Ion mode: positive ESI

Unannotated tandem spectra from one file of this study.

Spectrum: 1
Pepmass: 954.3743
Mz: [133.0869, 334.0924, 438.1311, 458.1070, 542.6663]
rel_int: [7, 27, 100, 13, 6]

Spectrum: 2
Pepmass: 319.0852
Mz: [216.0891, 229.0560]
rel_int: [100, 8]

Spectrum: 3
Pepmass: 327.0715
Mz: [210.0807, 211.0836, 232.0627]
rel_int: [100, 6, 20]

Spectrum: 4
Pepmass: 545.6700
Mz: [133.0871, 144.9939, 216.0891, 457.1045, 473.0769]
rel_int: [5, 35, 16, 100, 20]

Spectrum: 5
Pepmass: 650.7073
Mz: [232.0627, 233.0658, 441.1365]
rel_int: [100, 6, 29]

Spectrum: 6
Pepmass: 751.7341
Mz: [133.0871, 216.0891, 457.1045, 473.0769, 666.1755]
rel_int: [4, 12, 69, 15, 100]

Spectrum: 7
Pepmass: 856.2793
Mz: [133.0871, 457.1045, 473.0769, 666.1755]
rel_int: [4, 69, 15, 100]

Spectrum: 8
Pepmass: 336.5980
Mz: [133.0865, 144.9939, 216.0888, 248.0298, 249.0330, 264.0020]
rel_int: [5, 28, 13, 100, 11, 16]

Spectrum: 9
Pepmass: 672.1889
Mz: [59.0499, 70.0657, 88.0764, 100.0765, 123.0122, 232.0628, 233.0654, 248.0298, 457.1042]
rel_int: [8, 8, 9, 10, 9, 100, 7, 4, 4]

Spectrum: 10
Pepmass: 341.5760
Mz: [133.0865, 216.0888, 229.0554, 249.0330, 264.0020, 283.2639]
rel_int: [28, 77, 12, 45, 100, 14]

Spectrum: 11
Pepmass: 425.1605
Mz: [59.0499, 70.0657, 88.0764, 100.0765, 123.0122, 210.0807, 211.0837, 232.0628]
rel_int: [3, 3, 4, 4, 4, 100, 6, 41]

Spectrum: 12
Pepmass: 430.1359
Mz: [232.0628, 233.0656, 248.0301]
rel_int: [100, 6, 3]

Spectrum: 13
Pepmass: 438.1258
Mz: [133.0865, 216.0888, 229.0554, 283.2639]
rel_int: [36, 100, 15, 18]

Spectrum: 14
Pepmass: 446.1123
Mz: [133.0865, 216.0888, 248.0298, 249.0330]
rel_int: [5, 13, 100, 7]

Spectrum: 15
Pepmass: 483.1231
Mz: [133.0865, 144.9939, 216.0888, 248.0298, 249.0330, 254.0457, 264.0020, 457.1042, 473.0761]
rel_int: [5, 28, 13, 100, 11, 19, 16, 84, 15]

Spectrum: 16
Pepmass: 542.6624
Mz: [133.0868, 216.0890, 457.1043, 473.0761]
rel_int: [5, 16, 100, 19]

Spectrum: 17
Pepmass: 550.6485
Mz: [133.0868, 216.0890, 457.1043, 473.0761]
rel_int: [5, 16, 100, 19]

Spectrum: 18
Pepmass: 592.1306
Mz: [232.0628, 233.0656, 248.0301, 457.1043]
rel_int: [100, 6, 3, 3]

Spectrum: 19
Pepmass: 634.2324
Mz: [232.0628, 233.0656, 248.0301, 457.1043]
rel_int: [100, 6, 3, 3]

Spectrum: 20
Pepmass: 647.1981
Mz: [133.0868, 216.0890, 457.1043, 473.0761]
rel_int: [5, 16, 100, 19]

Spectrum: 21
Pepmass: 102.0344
Mz: [84.9603, 89.0605]
rel_int: [100, 3]

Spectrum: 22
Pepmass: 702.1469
Mz: [72.0815, 86.0972, 133.0865, 144.9939, 216.0888, 233.0654, 248.0298, 249.0330, 254.0457, 264.0020, 457.1042, 473.0761]
rel_int: [6, 3, 3, 19, 8, 100, 67, 7, 13, 11, 56, 10]

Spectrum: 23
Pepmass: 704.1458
Mz: [72.0815, 84.9604, 133.0865, 144.9939, 216.0888, 248.0298, 249.0330, 254.0457, 264.0020, 457.1042, 473.0761]
rel_int: [10, 19, 5, 28, 13, 100, 11, 19, 16, 84, 15]

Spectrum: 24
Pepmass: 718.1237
Mz: [144.9939, 216.0890, 248.0301, 249.0332, 334.0929, 457.1043, 473.0761]
rel_int: [32, 16, 100, 10, 19, 99, 19]

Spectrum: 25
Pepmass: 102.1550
Mz: [72.0815, 84.0817, 86.0971, 89.0609]
rel_int: [29, 100, 15, 34]

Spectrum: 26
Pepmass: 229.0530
Mz: [133.0866, 204.0026, 216.0889, 229.0555]
rel_int: [50, 6, 100, 13]

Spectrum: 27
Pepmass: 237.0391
Mz: [86.0971, 144.9942, 216.0889, 229.0555]
rel_int: [21, 100, 44, 6]

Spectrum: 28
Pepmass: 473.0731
Mz: [72.0815, 86.0972, 89.0612, 133.0865, 144.9939, 216.0888, 248.0298, 249.0330, 254.0457, 264.0020, 457.1042, 459.1026, 473.0761]
rel_int: [10, 5, 12, 5, 28, 13, 100, 11, 19, 16, 68, 6, 15]

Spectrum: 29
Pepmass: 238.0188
Mz: [72.0815, 84.0450, 86.0971, 133.0866, 204.0026]
rel_int: [100, 82, 52, 60, 6]

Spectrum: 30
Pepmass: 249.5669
Mz: [133.0866, 216.0889, 248.0295]
rel_int: [5, 10, 100]

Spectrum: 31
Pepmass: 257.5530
Mz: [133.0866, 216.0889, 248.0295, 249.0325, 254.0458]
rel_int: [5, 10, 100, 10, 20]

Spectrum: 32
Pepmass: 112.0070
Mz: [66.0198, 68.9829, 70.0659, 84.0814, 84.9603, 110.0718]
rel_int: [6, 15, 7, 29, 100, 3]

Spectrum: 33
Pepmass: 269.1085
Mz: [72.0815, 86.0971, 89.0609, 133.0866, 248.0295, 249.0325, 254.0458, 264.0018]
rel_int: [9, 5, 11, 6, 100, 10, 20, 19]

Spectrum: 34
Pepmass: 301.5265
Mz: [72.0815, 86.0971, 133.0866, 144.9942, 216.0889, 248.0295, 249.0325, 254.0458, 264.0018]
rel_int: [9, 5, 6, 23, 10, 100, 10, 20, 19]

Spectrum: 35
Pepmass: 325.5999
Mz: [57.0687, 72.0815, 84.0450, 84.0817, 84.9604, 86.0971, 89.0609, 133.0866, 248.0295, 249.0325, 254.0458, 264.0018]
rel_int: [5, 9, 8, 32, 38, 5, 11, 6, 100, 10, 20, 19]

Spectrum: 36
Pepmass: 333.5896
Mz: [133.0866, 216.0889, 229.0555, 264.0018, 283.2634]
rel_int: [27, 53, 7, 100, 10]

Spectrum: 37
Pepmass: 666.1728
Mz: [232.0628, 233.0656, 248.0301, 457.1043]
rel_int: [100, 6, 3, 3]

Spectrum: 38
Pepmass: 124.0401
Mz: [72.0816, 84.0450, 89.0605, 98.9759]
rel_int: [50, 100, 84, 5]

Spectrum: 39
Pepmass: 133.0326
Mz: [84.9604, 97.9700]
rel_int: [100, 3]

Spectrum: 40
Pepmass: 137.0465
Mz: [72.0815, 84.0450, 86.0972, 118.0874, 133.0870]
rel_int: [72, 100, 42, 26, 40]

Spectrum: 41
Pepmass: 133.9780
Mz: [66.0199, 68.9829, 70.0658, 84.0815, 84.9604, 110.0716]
rel_int: [6, 15, 7, 33, 100, 4]

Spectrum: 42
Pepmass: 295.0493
Mz: [84.0449, 86.0973, 89.0604, 118.0876, 133.0869, 254.0461, 283.2641]
rel_int: [83, 26, 80, 16, 33, 100, 13]

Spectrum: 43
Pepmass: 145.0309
Mz: [89.0606, 124.5182, 133.0870]
rel_int: [75, 100, 29]

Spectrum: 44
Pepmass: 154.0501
Mz: [57.0704, 84.0450, 84.9604, 89.0605, 97.9700, 133.0872]
rel_int: [8, 19, 100, 16, 3, 5]

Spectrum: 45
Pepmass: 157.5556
Mz: [57.0704, 59.0500, 70.0658, 72.0816, 84.0450, 84.0813, 84.9604, 86.0973, 88.0765, 89.0605, 100.0766, 102.1282, 118.0874, 123.0122, 133.0872, 136.0631, 144.9939]
rel_int: [8, 56, 67, 10, 19, 27, 100, 6, 66, 16, 71, 4, 4, 60, 5, 6, 14]

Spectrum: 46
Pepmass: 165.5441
Mz: [124.5182, 133.0870]
rel_int: [100, 29]

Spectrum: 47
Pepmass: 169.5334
Mz: [72.0815, 84.0450, 84.0816, 86.0972, 118.0874, 133.0870]
rel_int: [30, 42, 100, 18, 11, 17]

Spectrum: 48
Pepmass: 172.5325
Mz: [57.0704, 72.0816, 84.0450, 84.0813, 84.9604, 86.0973, 89.0605, 118.0874, 133.0872, 136.0631]
rel_int: [8, 10, 19, 27, 100, 6, 16, 4, 5, 6]

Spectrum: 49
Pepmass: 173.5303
Mz: [89.0606, 124.5182, 133.0870]
rel_int: [75, 100, 29]

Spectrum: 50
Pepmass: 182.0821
Mz: [57.0704, 84.0450, 84.9604, 89.0605, 118.0874, 133.0872]
rel_int: [8, 19, 100, 16, 4, 5]

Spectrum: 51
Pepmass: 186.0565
Mz: [72.0815, 84.0450, 86.0972, 89.0606, 133.0870]
rel_int: [71, 98, 41, 100, 39]
